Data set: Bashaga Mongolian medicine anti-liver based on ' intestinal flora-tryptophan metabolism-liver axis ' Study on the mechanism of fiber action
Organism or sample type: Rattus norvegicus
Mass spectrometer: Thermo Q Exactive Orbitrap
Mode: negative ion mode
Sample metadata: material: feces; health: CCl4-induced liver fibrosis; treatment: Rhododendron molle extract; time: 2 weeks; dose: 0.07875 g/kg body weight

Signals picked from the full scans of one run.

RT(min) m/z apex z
3.16 307.1664 5.6e4 -
3.16 393.1215 5.5e4 -
3.16 199.8045 5.2e4 -
3.16 265.1194 5.0e4 -
3.16 287.0597 4.1e4 -
3.16 337.0962 3.5e4 -
3.16 248.0724 3.4e4 -
3.16 391.1062 3.0e4 -
3.19 303.0910 4.5e5 -
3.19 239.1036 4.3e5 -
3.19 323.1614 3.0e5 -
3.19 341.0625 2.6e5 1
3.19 187.0605 2.2e5 -
3.19 321.1014 2.2e5 1
3.19 145.0497 2.2e5 -
3.19 383.0921 2.1e5 -
3.19 311.1690 2.0e5 -
3.19 263.0675 1.9e5 -
3.19 232.1090 1.6e5 -
3.19 198.0766 1.3e5 -
3.19 293.1146 8.1e4 -
3.19 174.8281 8.0e4 -
3.19 259.0282 7.8e4 -
3.19 297.0364 7.6e4 -
3.19 325.1847 6.9e4 -
3.19 303.1356 6.4e4 -
3.19 181.0708 6.0e4 -
3.19 166.0501 5.8e4 -
3.19 189.8574 5.0e4 -
3.19 211.0607 4.1e4 -
3.19 143.8642 3.5e4 -
3.19 176.8254 3.3e4 -
3.19 117.9179 3.3e4 -
3.23 276.0990 3.7e5 -
3.23 203.0920 3.4e5 -
3.23 175.0968 2.6e5 -
3.23 241.0716 2.4e5 -
3.23 295.1664 1.0e5 -
3.23 273.0440 9.0e4 -
3.23 332.0782 7.7e4 -
3.23 321.1099 4.4e4 -
3.23 335.1257 2.9e4 -
3.26 409.1114 1.5e5 -
3.26 348.1219 1.1e5 -
3.26 243.8993 1.1e5 -
3.26 185.0813 5.6e4 -
3.26 127.0138 3.5e4 -
3.30 303.1451 5.0e5 1
3.30 257.0680 1.5e5 -
3.30 243.1712 1.4e5 -
3.30 425.1035 1.4e5 -
3.30 472.2767 1.3e5 -
3.30 435.1301 1.1e5 -
3.30 461.1852 9.8e4 -
3.30 245.1030 9.3e4 -
3.30 409.2814 8.5e4 -
3.30 277.0755 7.0e4 -
3.30 321.0439 6.3e4 -
3.30 335.2078 5.6e4 -
3.30 389.0910 5.6e4 -
3.30 226.1082 5.3e4 -
3.30 289.1295 4.3e4 -
3.33 257.1031 5.7e5 1
3.33 144.0445 4.5e5 -
3.33 261.1344 4.1e5 -
3.33 301.1294 3.4e5 -
3.33 455.1020 3.3e5 -
3.33 176.0345 3.1e5 -
3.33 363.1596 3.0e5 -
3.33 227.0570 2.9e5 -
3.33 274.0333 2.8e5 -
3.33 281.1067 2.7e5 -
3.33 289.9986 2.6e5 -
3.33 188.0346 2.5e5 -
3.33 351.0546 2.4e5 -
3.33 271.1189 2.3e5 -
3.33 368.8845 2.1e5 -
3.33 350.9685 2.1e5 -
3.33 189.1126 2.0e5 -
3.33 279.0911 1.5e5 -
3.33 366.8874 1.5e5 -
3.33 260.1220 1.5e5 -
3.33 324.9450 1.5e5 -
3.33 137.0598 1.4e5 -
3.33 300.1819 1.3e5 -
3.33 594.2405 1.2e5 -
3.33 441.1225 1.1e5 -
3.33 485.1124 1.1e5 -
3.33 356.0472 9.6e4 -
3.33 246.1427 9.5e4 -
3.33 119.0491 9.2e4 -
3.33 483.0968 8.1e4 -
3.33 513.1065 7.5e4 -
3.33 243.0874 7.4e4 -
3.33 459.1691 7.1e4 -
3.33 296.1139 7.1e4 -
3.33 453.0857 6.8e4 -
3.33 359.0446 6.7e4 -
3.33 339.1115 6.7e4 -
3.33 347.1714 6.1e4 -
3.33 489.1798 6.0e4 -
3.33 194.9052 5.9e4 -
3.33 266.1036 5.5e4 -
3.33 411.1119 5.2e4 -
3.33 330.2035 4.9e4 -
3.33 345.0649 4.9e4 -
3.33 311.1156 4.8e4 -
3.33 419.1747 4.6e4 -
3.33 345.1558 4.2e4 -
3.33 333.1556 4.2e4 -
3.33 233.0487 4.0e4 -
3.37 333.1355 3.5e5 -
3.37 271.0825 1.8e5 -
3.37 299.0707 1.0e5 -
3.37 300.1928 6.9e4 -
3.37 287.1040 5.8e4 -
3.37 387.1232 5.6e4 -
3.41 201.0763 2.9e5 -
3.41 435.2060 2.8e5 1
3.41 117.0545 2.4e5 -
3.41 359.0807 2.1e5 -
3.41 365.1273 1.9e5 -
3.41 262.0718 1.7e5 1
3.41 467.0656 1.4e5 -
3.41 481.2995 1.1e5 -
3.41 451.2552 9.3e4 -
3.44 379.1766 4.5e5 -
3.44 314.1070 2.8e5 -
3.44 159.0653 2.3e5 -
3.44 303.6068 1.9e5 -
3.44 277.1556 1.0e5 -
3.44 304.6146 7.2e4 -
3.44 196.0610 7.2e4 -
3.48 427.2337 5.5e5 1
3.48 635.2722 5.3e5 -
3.48 343.0489 5.1e5 -
3.48 295.1219 5.0e5 -
3.48 136.8906 4.9e5 -
3.48 133.0647 4.4e5 -
3.48 467.1016 4.3e5 -
3.48 327.0906 3.1e5 -
3.48 377.2181 3.1e5 -
3.48 255.0873 2.8e5 -
3.48 289.1117 2.7e5 -
3.48 361.1412 2.6e5 -
3.48 486.2532 2.4e5 -
3.48 247.1549 2.4e5 -
3.48 144.9224 2.3e5 -
3.48 343.0857 2.2e5 -
3.48 135.8937 1.8e5 -
3.48 215.1284 1.6e5 -
3.48 100.9323 1.5e5 -
3.48 323.1171 1.2e5 -
3.48 319.1302 1.1e5 -
3.48 213.1128 1.1e5 -
3.48 197.1177 1.0e5 -
3.48 395.2653 9.6e4 -
3.48 421.2448 7.8e4 -
3.48 449.1459 7.1e4 -
3.48 359.1716 7.1e4 -
3.48 197.0813 7.0e4 -
3.51 197.8073 5.6e5 -
3.51 153.8676 3.6e5 -
3.51 195.8101 3.5e5 -
3.51 249.9967 3.1e5 -
3.51 155.8646 2.5e5 -
3.51 241.0715 2.4e5 -
3.51 473.3232 1.9e5 -
3.51 199.8044 1.8e5 -
3.51 181.0135 1.7e5 -
3.55 201.1126 5.7e5 -
3.55 466.2922 4.6e5 -
3.55 513.1768 4.1e5 -
3.55 331.1763 3.4e5 -
3.55 253.1080 3.1e5 -
3.55 424.2190 2.4e5 -
3.55 275.0598 1.9e5 -
3.55 299.1138 1.7e5 -
3.55 197.0449 1.7e5 -
3.55 419.2288 1.5e5 -
3.55 423.0754 1.5e5 -
3.55 559.1819 1.5e5 -
3.55 671.2750 1.4e5 -
3.55 153.0183 1.4e5 -
3.55 463.1635 1.3e5 -
3.55 482.2873 1.2e5 -
3.55 515.1939 1.2e5 -
3.55 234.0565 1.1e5 -
3.55 321.1460 1.1e5 -
3.55 379.1426 9.7e4 -
3.55 187.8603 8.9e4 -
3.55 222.0768 8.3e4 -
3.58 231.1235 5.5e5 -
3.58 307.1222 3.6e5 -
3.58 319.2126 3.2e5 -
3.58 333.1920 3.0e5 -
3.58 203.1283 2.8e5 -
3.58 275.1502 2.7e5 -
3.58 254.1033 2.6e5 -
3.58 665.2831 2.3e5 1
3.58 591.2819 2.2e5 -
3.58 303.1813 2.1e5 -
3.58 435.2597 1.9e5 -
3.58 276.0854 1.7e5 -
3.58 213.0763 1.6e5 -
3.58 196.0067 1.6e5 -
3.58 223.1084 1.5e5 -
3.58 151.0755 1.5e5 -
3.58 527.1567 1.4e5 -
3.58 382.2322 1.4e5 -
3.58 457.1171 1.3e5 -
3.58 331.2127 1.1e5 -
3.58 261.1708 1.0e5 -
3.58 563.2885 9.9e4 -
3.58 141.8671 8.0e4 -
3.62 263.0961 4.8e5 -
3.62 313.1657 4.7e5 -
3.62 345.1002 4.6e5 1
3.62 253.0713 4.5e5 -
3.62 181.0499 4.2e5 -
3.62 349.1326 3.4e5 -
3.62 181.0862 3.1e5 -
3.62 167.0341 3.1e5 -
3.62 399.0832 2.3e5 -
3.62 269.1030 2.0e5 -
3.62 423.2966 1.8e5 -
3.62 323.1615 1.8e5 -
3.62 456.2821 1.7e5 -
3.62 264.1242 1.7e5 -
3.62 317.1604 1.7e5 -
3.62 498.2553 1.7e5 -
3.62 307.1765 1.5e5 -
3.62 545.3333 1.5e5 -
3.62 327.1451 1.5e5 -
3.62 393.2863 1.4e5 -
3.62 440.2862 1.4e5 -
3.62 541.3020 1.4e5 -
3.62 137.0233 1.4e5 -
3.62 529.2081 1.3e5 -
3.62 635.3097 1.0e5 -
3.62 325.1296 8.9e4 -
3.62 151.0390 8.9e4 -
3.62 278.1039 7.4e4 -
3.65 347.1499 5.0e5 -
3.65 289.0753 3.8e5 -
3.65 375.1090 3.5e5 -
3.65 237.0805 3.0e5 -
3.65 407.2652 3.0e5 -
3.65 305.1066 2.8e5 -
3.65 543.3174 2.7e5 -
3.65 211.0971 2.4e5 -
3.65 375.2022 2.4e5 -
3.65 401.1254 2.2e5 -
3.65 592.3210 1.8e5 -
3.65 373.0948 1.8e5 -
3.65 428.0277 1.7e5 -
3.65 511.1612 1.6e5 -
3.65 475.2367 1.2e5 -
3.65 408.1777 1.1e5 -
3.69 323.1479 5.7e5 -
3.69 471.2423 5.6e5 -
3.69 417.1193 4.5e5 -
3.69 385.0933 4.5e5 -
3.69 450.2977 4.1e5 -
3.69 403.1410 3.1e5 -
3.69 364.1615 3.1e5 1
3.69 297.1340 3.1e5 -
3.69 513.3069 2.6e5 -
3.69 529.2837 2.4e5 -
3.69 309.1014 2.2e5 -
3.69 417.2129 2.2e5 -
3.69 255.1236 2.1e5 -
3.69 579.1506 2.1e5 -
3.69 530.2544 2.0e5 -
3.69 377.1613 1.9e5 -
3.69 329.1606 1.9e5 -
3.69 511.2909 1.7e5 -
3.69 453.2976 1.6e5 -
3.69 557.2022 1.4e5 -
3.69 431.1351 1.4e5 -
3.69 291.1815 1.3e5 -
3.69 283.0849 1.3e5 -
3.69 453.2160 1.0e5 -
3.69 539.2866 9.1e4 -
3.73 527.1923 4.7e5 -
3.73 587.2136 4.6e5 -
3.73 347.2076 4.3e5 -
3.73 501.2165 4.3e5 -
3.73 431.1740 4.2e5 -
3.73 357.1919 4.1e5 -
3.73 417.1950 3.0e5 -
3.73 353.1273 2.9e5 -
3.73 421.1530 2.9e5 -
3.73 447.1688 2.3e5 -
3.73 613.1922 2.2e5 -
3.73 519.3802 2.2e5 -
3.73 493.2807 2.0e5 -
3.73 425.2183 2.0e5 -
3.73 345.1918 1.8e5 -
3.73 454.2660 1.8e5 -
3.73 555.3171 1.7e5 -
3.73 445.1534 1.5e5 -
3.73 315.1448 1.3e5 -
3.73 179.0342 1.3e5 -
3.73 465.1797 1.2e5 -
3.76 383.0771 5.5e5 -
3.76 283.1188 5.2e5 -
3.76 299.0957 4.8e5 -
3.76 405.2496 4.4e5 -
3.76 269.1394 4.2e5 -
3.76 305.1173 4.0e5 -
3.76 317.1055 3.9e5 -
3.76 541.1714 3.7e5 -
3.76 229.1078 3.4e5 -
3.76 311.1500 3.1e5 -
3.76 383.2442 2.6e5 -
3.76 381.1583 2.4e5 -
3.76 449.1848 2.2e5 -
3.76 335.1171 2.1e5 -
3.76 452.2500 2.0e5 -
3.76 589.3038 1.9e5 -
3.76 437.2207 1.9e5 -
3.76 503.2323 1.9e5 -
3.76 619.3151 1.9e5 -
3.76 473.1849 1.8e5 -
3.76 499.2006 1.6e5 -
3.76 583.2577 1.6e5 -
3.76 437.3018 1.6e5 -
3.76 227.0921 1.6e5 -
3.76 571.2560 1.6e5 -
3.76 489.2709 1.5e5 -
3.76 401.1638 1.4e5 -
3.76 263.1289 1.4e5 -
3.76 417.2493 1.4e5 -
3.76 371.2074 1.3e5 -
3.79 383.2076 5.7e5 1
3.79 211.0606 5.1e5 -
3.79 233.0428 5.0e5 -
3.79 377.1246 4.5e5 -
3.79 481.1655 4.3e5 -
3.79 247.1548 3.8e5 -
3.79 429.1587 3.7e5 -
3.79 197.0813 3.3e5 -
3.79 351.1116 3.3e5 -
3.79 433.1900 3.2e5 -
3.79 619.2779 2.9e5 -
3.79 239.1285 2.6e5 -
3.79 413.0554 2.4e5 -
3.79 355.1759 2.2e5 -
3.79 327.1812 2.2e5 -
3.79 541.2076 2.1e5 -
3.79 559.2577 2.0e5 -
3.79 249.0800 2.0e5 -
3.79 399.2024 2.0e5 -
3.79 185.0811 2.0e5 -
3.79 425.1846 1.9e5 -
3.79 605.3356 1.5e5 -
3.79 406.2083 1.4e5 -
3.79 467.1950 1.3e5 -
3.79 397.1867 1.3e5 -
3.83 437.2541 4.4e5 1
3.83 439.2698 4.4e5 -
3.83 267.1237 3.4e5 -
3.83 553.3390 3.0e5 -
3.83 361.0932 2.9e5 -
3.83 643.3342 2.2e5 -
3.83 516.2924 2.1e5 -
3.83 574.3051 1.9e5 -
3.83 617.2993 1.9e5 -
3.83 261.1607 1.9e5 -
3.83 618.1818 1.8e5 -
3.83 135.0440 1.8e5 -
3.83 341.1602 1.6e5 -
3.83 261.0801 1.6e5 -
3.83 526.3086 1.5e5 -
3.83 435.2388 1.4e5 -
3.83 565.3383 1.4e5 -
3.83 353.1603 1.4e5 -
3.87 425.3022 5.7e5 -
3.87 319.1220 4.5e5 -
3.87 483.2054 4.2e5 -
3.87 390.1277 4.0e5 -
3.87 315.1813 3.9e5 -
3.87 297.1706 3.8e5 -
3.87 541.3386 3.5e5 -
3.87 527.2678 3.5e5 -
3.87 539.3228 3.3e5 1
3.87 499.3282 2.7e5 -
3.87 543.2630 2.5e5 -
3.87 375.1453 2.5e5 -
3.87 523.2912 2.4e5 -
3.87 295.1187 2.1e5 -
3.87 343.1762 1.8e5 -
3.87 445.1899 1.8e5 -
3.87 419.1842 1.8e5 -
3.87 553.3020 1.7e5 -
3.87 573.2731 1.7e5 -
3.87 557.2782 1.6e5 -
3.87 569.3330 1.5e5 -
3.87 599.2893 1.5e5 -
